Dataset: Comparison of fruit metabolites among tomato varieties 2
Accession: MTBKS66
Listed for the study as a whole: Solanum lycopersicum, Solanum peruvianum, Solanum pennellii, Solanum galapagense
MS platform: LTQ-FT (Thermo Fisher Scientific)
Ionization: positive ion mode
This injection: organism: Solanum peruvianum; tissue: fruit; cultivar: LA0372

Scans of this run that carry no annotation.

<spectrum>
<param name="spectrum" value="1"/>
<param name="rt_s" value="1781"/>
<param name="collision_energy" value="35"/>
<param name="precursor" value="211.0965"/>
<peak_mz>169.037</peak_mz>
<h>100</h>
</spectrum>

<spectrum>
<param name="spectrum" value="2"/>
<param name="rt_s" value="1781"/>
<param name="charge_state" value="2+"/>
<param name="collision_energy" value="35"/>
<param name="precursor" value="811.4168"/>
<peak_mz>666.320 679.853 680.491 722.843 723.602 728.343 736.776 737.460 788.320 789.020 793.764 802.001 1065.411 1066.383 1164.495 1165.460 1166.501 1222.574</peak_mz>
<h>12 9 55 14 5 5 100 38 17 8 6 4 5 6 11 20 5 7</h>
</spectrum>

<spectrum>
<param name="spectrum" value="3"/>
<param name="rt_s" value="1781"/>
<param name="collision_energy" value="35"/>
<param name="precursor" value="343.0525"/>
<peak_mz>151.029 192.165 226.087 268.036 310.977 325.319</peak_mz>
<h>55 5 27 42 100 9</h>
</spectrum>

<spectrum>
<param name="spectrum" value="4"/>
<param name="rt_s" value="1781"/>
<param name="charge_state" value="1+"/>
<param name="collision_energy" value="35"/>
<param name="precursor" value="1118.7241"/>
<peak_mz>335.279 537.824 673.401 778.284 908.951 956.195 973.252 987.559 1042.506 1058.794</peak_mz>
<h>32 27 20 11 15 34 13 28 100 22</h>
</spectrum>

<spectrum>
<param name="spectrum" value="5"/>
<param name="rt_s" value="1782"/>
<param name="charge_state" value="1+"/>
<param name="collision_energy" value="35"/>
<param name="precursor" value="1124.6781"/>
<peak_mz>995.545 1038.667 1065.585 1066.599 1067.620 1096.613 1105.700 1106.589</peak_mz>
<h>8 4 23 100 3 4 5 22</h>
</spectrum>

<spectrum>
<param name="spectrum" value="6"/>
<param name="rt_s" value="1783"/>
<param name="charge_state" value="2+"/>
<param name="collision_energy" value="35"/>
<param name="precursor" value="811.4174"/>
<peak_mz>666.312 666.990 680.232 680.992 723.051 728.167 736.940 737.897 788.575 793.762 1066.450 1164.526 1165.578 1166.511 1221.490 1222.552</peak_mz>
<h>12 4 40 14 11 6 100 5 18 8 7 7 17 5 4 5</h>
</spectrum>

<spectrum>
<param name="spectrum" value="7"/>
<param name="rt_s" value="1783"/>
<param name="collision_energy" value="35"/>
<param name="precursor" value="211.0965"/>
<peak_mz>169.108</peak_mz>
<h>100</h>
</spectrum>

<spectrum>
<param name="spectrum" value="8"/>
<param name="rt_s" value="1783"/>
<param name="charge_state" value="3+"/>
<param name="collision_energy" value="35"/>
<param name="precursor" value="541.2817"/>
<peak_mz>491.349 509.683 525.739 679.814 736.517</peak_mz>
<h>14 10 6 4 100</h>
</spectrum>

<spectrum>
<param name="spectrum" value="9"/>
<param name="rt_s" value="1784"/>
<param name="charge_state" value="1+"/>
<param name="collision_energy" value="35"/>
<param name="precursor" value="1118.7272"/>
<peak_mz>440.421 459.114 485.328 562.332 681.531 682.522 795.324 889.407 945.037 972.038 1021.239 1072.590 1095.969 1101.229</peak_mz>
<h>22 24 29 42 57 21 22 52 48 23 79 64 77 100</h>
</spectrum>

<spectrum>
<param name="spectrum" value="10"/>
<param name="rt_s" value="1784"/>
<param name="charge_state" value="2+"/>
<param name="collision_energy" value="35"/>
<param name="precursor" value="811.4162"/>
<peak_mz>666.403 680.242 681.023 723.064 728.058 736.878 737.883 788.360 789.064 793.583 994.649 995.501 1065.528 1066.576 1164.667 1165.556 1166.462 1222.505</peak_mz>
<h>14 36 14 12 4 100 7 12 6 8 4 4 4 5 8 14 5 7</h>
</spectrum>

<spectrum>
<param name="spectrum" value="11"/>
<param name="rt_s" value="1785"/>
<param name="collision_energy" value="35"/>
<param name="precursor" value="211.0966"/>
<peak_mz>169.061</peak_mz>
<h>100</h>
</spectrum>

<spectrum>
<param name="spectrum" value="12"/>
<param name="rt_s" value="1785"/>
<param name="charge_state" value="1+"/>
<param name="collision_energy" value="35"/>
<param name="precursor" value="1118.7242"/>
<peak_mz>485.547 550.383 667.298 678.417 681.438 956.404 1058.462</peak_mz>
<h>100 59 87 32 24 38 39</h>
</spectrum>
